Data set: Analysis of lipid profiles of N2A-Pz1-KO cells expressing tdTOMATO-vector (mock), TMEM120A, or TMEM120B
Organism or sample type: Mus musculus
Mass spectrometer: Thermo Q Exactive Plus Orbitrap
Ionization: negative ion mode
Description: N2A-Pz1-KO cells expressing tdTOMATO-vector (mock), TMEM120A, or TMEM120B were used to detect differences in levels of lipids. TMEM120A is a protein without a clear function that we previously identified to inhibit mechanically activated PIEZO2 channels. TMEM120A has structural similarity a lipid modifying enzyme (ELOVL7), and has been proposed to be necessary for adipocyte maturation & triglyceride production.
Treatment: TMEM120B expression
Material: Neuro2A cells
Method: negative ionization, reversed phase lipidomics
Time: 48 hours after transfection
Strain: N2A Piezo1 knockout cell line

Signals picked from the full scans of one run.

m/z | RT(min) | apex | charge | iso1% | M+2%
445.1868 | 6.62 | 1.6e6 | 1 | 27 | 4
447.1343 | 6.77 | 3.9e5 | 1 | 22 | -
239.0598 | 6.99 | 1.1e6 | - | - | -
211.1340 | 7.06 | 2.1e6 | 1 | 13 | 1
239.1290 | 7.20 | 5.7e5 | 1 | 15 | -
348.2755 | 7.34 | 5.4e5 | 1 | 22 | -
293.1759 | 7.41 | 4.3e5 | - | - | -
445.1996 | 7.67 | 8.3e5 | 1 | 21 | -
225.1497 | 7.78 | 4.3e5 | - | - | -
242.0823 | 7.79 | 4.7e5 | - | - | -
265.1478 | 7.80 | 1.8e7 | 1 | 14 | 5
347.1507 | 7.81 | 6.7e5 | 1 | 18 | 5
297.1528 | 7.91 | 2.0e6 | 1 | 18 | -
313.0783 | 7.94 | 3.9e5 | - | - | -
490.8915 | 8.05 | 1.3e6 | 1 | 14 | 47
318.9045 | 8.05 | 4.7e5 | 1 | 10 | -
428.8735 | 8.06 | 2.3e6 | - | - | -
426.8765 | 8.06 | 1.2e6 | 1 | 11 | -
486.8975 | 8.06 | 8.5e5 | 1 | 13 | -
430.8705 | 8.07 | 1.8e6 | - | - | -
309.1740 | 8.07 | 6.7e5 | 1 | 15 | -
488.8945 | 8.08 | 1.6e6 | - | - | -
432.8676 | 8.08 | 8.2e5 | - | - | -
203.0326 | 8.10 | 4.3e5 | - | - | -
279.1634 | 8.17 | 1.9e6 | 1 | 15 | 5
275.1685 | 8.17 | 1.1e6 | - | - | -
353.2001 | 8.17 | 4.4e5 | 1 | 17 | 8
494.2521 | 8.19 | 7.5e5 | 1 | 25 | -
257.1758 | 8.21 | 1.7e6 | - | - | -
233.1546 | 8.22 | 1.9e6 | 1 | 15 | -
311.1685 | 8.23 | 6.3e6 | 1 | 18 | 5
312.1718 | 8.25 | 1.2e6 | 1 | 10 | -
277.1808 | 8.30 | 1.8e6 | 1 | 20 | 2
302.2336 | 8.36 | 4.1e5 | - | - | -
279.1634 | 8.36 | 3.9e5 | - | - | -
619.2889 | 8.44 | 3.5e6 | 1 | 31 | 8
595.2885 | 8.45 | 5.3e5 | 1 | 32 | -
568.2679 | 8.49 | 6.8e5 | - | - | -
544.2675 | 8.50 | 3.9e5 | - | - | -
293.1791 | 8.51 | 2.4e6 | 1 | 16 | 1
326.1874 | 8.54 | 1.1e6 | 1 | 10 | 6
526.3145 | 8.55 | 4.9e6 | 1 | 27 | 4
269.2121 | 8.57 | 7.3e5 | - | - | -
325.1841 | 8.59 | 6.4e6 | 1 | 19 | -
295.2276 | 8.66 | 1.8e6 | 1 | 21 | 3
424.2467 | 8.66 | 5.2e5 | 1 | 21 | -
571.2883 | 8.67 | 1.1e6 | 1 | 27 | 7
570.2835 | 8.70 | 5.6e5 | - | - | -
621.3044 | 8.72 | 1.8e6 | - | - | -
496.2677 | 8.72 | 4.3e5 | - | - | -
546.2830 | 8.75 | 4.1e5 | - | - | -
337.2052 | 8.77 | 7.7e5 | 1 | 16 | -
498.2622 | 8.78 | 3.5e6 | 1 | 30 | -
553.3333 | 8.78 | 2.3e6 | - | - | -
653.3009 | 8.78 | 9.4e5 | 1 | 38 | 9
634.3335 | 8.79 | 5.1e5 | 1 | 33 | 10
554.3366 | 8.81 | 4.1e5 | - | - | -
552.3299 | 8.83 | 7.7e6 | - | - | -
474.2623 | 8.83 | 1.2e6 | 1 | 27 | 5
483.2724 | 8.83 | 7.0e5 | 1 | 25 | -
622.3077 | 8.84 | 5.5e5 | 1 | 22 | 4
307.1947 | 8.85 | 8.9e5 | 1 | 16 | -
303.1997 | 8.85 | 6.6e5 | 1 | 20 | -
340.2029 | 8.85 | 6.0e5 | 1 | 11 | -
597.3039 | 8.87 | 8.5e6 | 1 | 30 | 7
271.2277 | 8.87 | 5.2e5 | 1 | 22 | -
381.2314 | 8.87 | 5.2e5 | 1 | 21 | -
532.2650 | 8.88 | 7.6e5 | 1 | 28 | -
450.2623 | 8.89 | 1.3e7 | 1 | 23 | 3
250.1447 | 8.89 | 2.7e6 | 1 | 17 | 2
522.2832 | 8.91 | 3.4e6 | 1 | 28 | -
339.1996 | 8.91 | 3.2e6 | 1 | 22 | 6
509.2879 | 8.99 | 2.5e6 | 1 | 27 | 4
540.3300 | 8.99 | 1.0e6 | - | - | -
409.2358 | 8.99 | 5.7e5 | 1 | 23 | -
219.0274 | 9.00 | 5.3e5 | - | - | -
602.3457 | 9.10 | 1.5e6 | - | - | -
299.2225 | 9.10 | 6.1e5 | - | - | -
626.3461 | 9.10 | 5.4e5 | 1 | 38 | -
578.3460 | 9.12 | 2.1e6 | 1 | 30 | 6
351.2207 | 9.13 | 7.4e5 | 1 | 19 | -
603.3491 | 9.13 | 5.3e5 | 1 | 24 | -
219.0282 | 9.15 | 4.7e5 | - | - | -
623.3200 | 9.18 | 1.6e6 | 1 | 35 | 7
435.2515 | 9.18 | 1.0e6 | 1 | 21 | 4
249.1495 | 9.18 | 6.2e5 | 1 | 19 | -
217.0029 | 9.18 | 5.6e5 | - | - | -
606.2806 | 9.19 | 5.3e5 | - | - | -
321.2103 | 9.21 | 5.9e5 | - | - | -
1001.5668 | 9.21 | 4.5e5 | 1 | 61 | -
299.2589 | 9.21 | 4.5e5 | - | - | -
500.2778 | 9.22 | 3.4e7 | 1 | 28 | 5
476.2780 | 9.22 | 1.8e7 | 1 | 26 | 4
524.2776 | 9.22 | 1.0e7 | 1 | 28 | 5
582.2809 | 9.22 | 1.6e6 | 1 | 29 | 5
977.5672 | 9.22 | 3.9e5 | 1 | 52 | 20
558.2811 | 9.26 | 8.1e5 | - | - | -
439.2732 | 9.26 | 4.5e5 | - | - | -
395.2471 | 9.27 | 7.2e5 | 1 | 18 | 5
464.2781 | 9.31 | 1.1e6 | - | - | -
488.2778 | 9.32 | 3.9e5 | 1 | 31 | -
628.3619 | 9.33 | 5.7e5 | - | - | -
636.3491 | 9.38 | 1.1e6 | - | - | -
540.3300 | 9.39 | 4.7e5 | - | - | -
554.3462 | 9.41 | 2.4e7 | 1 | 28 | 5
264.1603 | 9.41 | 1.2e6 | - | - | -
599.3195 | 9.42 | 1.2e7 | 1 | 29 | 6
1075.6984 | 9.42 | 4.6e5 | 1 | 64 | -
217.0029 | 9.44 | 4.5e5 | - | - | -
213.1860 | 9.45 | 1.1e6 | 1 | 16 | -
604.3613 | 9.45 | 7.8e5 | - | - | -
474.2857 | 9.46 | 1.6e6 | 1 | 15 | -
526.2933 | 9.47 | 1.0e7 | 1 | 30 | 5
217.0029 | 9.47 | 4.2e5 | - | - | -
524.2988 | 9.48 | 4.8e6 | 1 | 29 | -
473.2824 | 9.49 | 4.8e6 | - | - | -
305.1947 | 9.49 | 1.2e6 | - | - | -
337.2382 | 9.49 | 1.2e6 | 1 | 22 | -
281.1732 | 9.49 | 1.1e6 | 1 | 15 | -
200.1736 | 9.50 | 2.5e6 | 1 | 6 | -
452.2780 | 9.51 | 2.9e6 | 1 | 23 | 4
261.1877 | 9.51 | 6.3e5 | - | - | -
304.1983 | 9.52 | 5.7e5 | 1 | 16 | 34
297.2433 | 9.53 | 1.3e6 | - | - | -
973.6299 | 9.54 | 4.2e5 | 1 | 52 | 20
584.2964 | 9.56 | 5.9e5 | 1 | 35 | 10
502.2934 | 9.57 | 1.6e7 | 1 | 28 | 5
333.2200 | 9.58 | 7.9e5 | - | - | -
511.3035 | 9.58 | 9.7e5 | 1 | 27 | 6
625.3356 | 9.58 | 7.7e5 | - | - | -
269.2121 | 9.58 | 7.3e5 | 1 | 16 | -
1101.7134 | 9.61 | 4.0e5 | 1 | 52 | 26
580.3616 | 9.62 | 3.1e7 | 1 | 32 | 6
587.4053 | 9.62 | 2.7e6 | 1 | 29 | 6
662.3645 | 9.62 | 1.3e6 | - | - | -
999.6449 | 9.62 | 1.0e6 | - | - | -
566.3461 | 9.63 | 6.5e5 | - | - | -
550.3143 | 9.63 | 4.0e5 | - | - | -
663.3680 | 9.67 | 4.1e5 | 1 | 29 | -
490.2933 | 9.70 | 5.4e5 | 1 | 31 | -
485.3371 | 9.73 | 1.1e6 | 1 | 25 | -
1000.6483 | 9.73 | 5.7e5 | 1 | 38 | 9
478.2936 | 9.74 | 7.6e7 | 1 | 26 | 4
560.2968 | 9.74 | 2.8e6 | 1 | 26 | 5
957.5990 | 9.74 | 1.6e6 | 1 | 47 | 13
981.5992 | 9.74 | 4.2e5 | 1 | 63 | -
211.1339 | 9.75 | 5.5e5 | - | - | -
227.0540 | 9.75 | 4.7e5 | - | - | -
979.5806 | 9.75 | 3.9e5 | 1 | 52 | -
585.3404 | 9.77 | 5.1e5 | 1 | 31 | -
642.2998 | 9.77 | 5.1e5 | 1 | 34 | -
540.3664 | 9.83 | 7.4e6 | 1 | 28 | 5
552.3088 | 9.83 | 4.8e5 | 1 | 37 | -
437.2673 | 9.83 | 4.6e5 | 1 | 29 | 7
614.4039 | 9.86 | 1.1e6 | 1 | 35 | 7
622.3702 | 9.89 | 4.1e5 | - | - | -
225.1860 | 9.90 | 4.9e5 | 1 | 18 | -
528.3090 | 9.90 | 4.9e6 | 1 | 30 | -
438.2988 | 9.96 | 2.0e6 | 1 | 25 | -
211.1340 | 9.98 | 7.9e5 | 1 | 13 | -
606.3771 | 9.98 | 7.3e5 | 1 | 31 | -
566.3826 | 10.02 | 2.6e6 | 1 | 31 | 5
586.3123 | 10.09 | 5.9e5 | - | - | -
506.3155 | 10.09 | 3.9e5 | 1 | 12 | -
504.3092 | 10.12 | 8.5e6 | 1 | 27 | -
464.3145 | 10.16 | 5.9e5 | 1 | 24 | 5
695.3131 | 10.17 | 2.7e6 | 1 | 39 | 9
299.2015 | 10.17 | 5.3e5 | - | - | -
492.3093 | 10.19 | 4.2e5 | 1 | 28 | -
437.2908 | 10.22 | 5.2e5 | 1 | 19 | -
251.2016 | 10.24 | 5.1e5 | - | - | -
241.2173 | 10.25 | 2.0e6 | 1 | 16 | -
219.0275 | 10.26 | 7.7e5 | - | - | -
239.2017 | 10.27 | 9.5e5 | 1 | 17 | -
582.3775 | 10.30 | 1.0e7 | 1 | 31 | 6
664.3803 | 10.31 | 8.1e5 | 1 | 34 | -
480.3094 | 10.41 | 5.8e6 | 1 | 26 | -
562.3126 | 10.42 | 4.3e5 | 1 | 28 | -
530.3247 | 10.43 | 1.4e6 | 1 | 31 | 5
754.4901 | 10.44 | 5.3e5 | 1 | 42 | 11
608.3928 | 10.47 | 3.4e6 | 1 | 34 | -
309.2046 | 10.47 | 5.5e5 | - | - | -
227.2017 | 10.47 | 1.4e7 | 1 | 16 | 1
333.2260 | 10.47 | 4.9e5 | 1 | 16 | -
506.3249 | 10.56 | 1.3e7 | 1 | 28 | -
277.2172 | 10.56 | 8.2e6 | 1 | 21 | -
389.2907 | 10.56 | 2.5e6 | - | - | -
301.2172 | 10.56 | 1.9e6 | 1 | 24 | 2
588.3280 | 10.57 | 9.8e5 | 1 | 30 | -
390.2940 | 10.60 | 5.4e5 | 1 | 12 | -
508.3311 | 10.60 | 5.6e5 | - | - | -
568.3983 | 10.73 | 3.1e6 | 1 | 31 | 6
422.3503 | 10.76 | 4.4e5 | - | - | -
307.2278 | 10.79 | 2.2e6 | 1 | 19 | -
415.3064 | 10.79 | 1.9e6 | 1 | 27 | 3
253.2173 | 10.79 | 2.4e7 | 1 | 17 | 1
315.2346 | 10.79 | 5.7e5 | 1 | 17 | 21
358.2453 | 10.79 | 5.1e5 | 1 | 17 | 40
359.2416 | 10.80 | 1.1e6 | 1 | 19 | 2
465.3043 | 10.80 | 1.0e6 | - | - | -
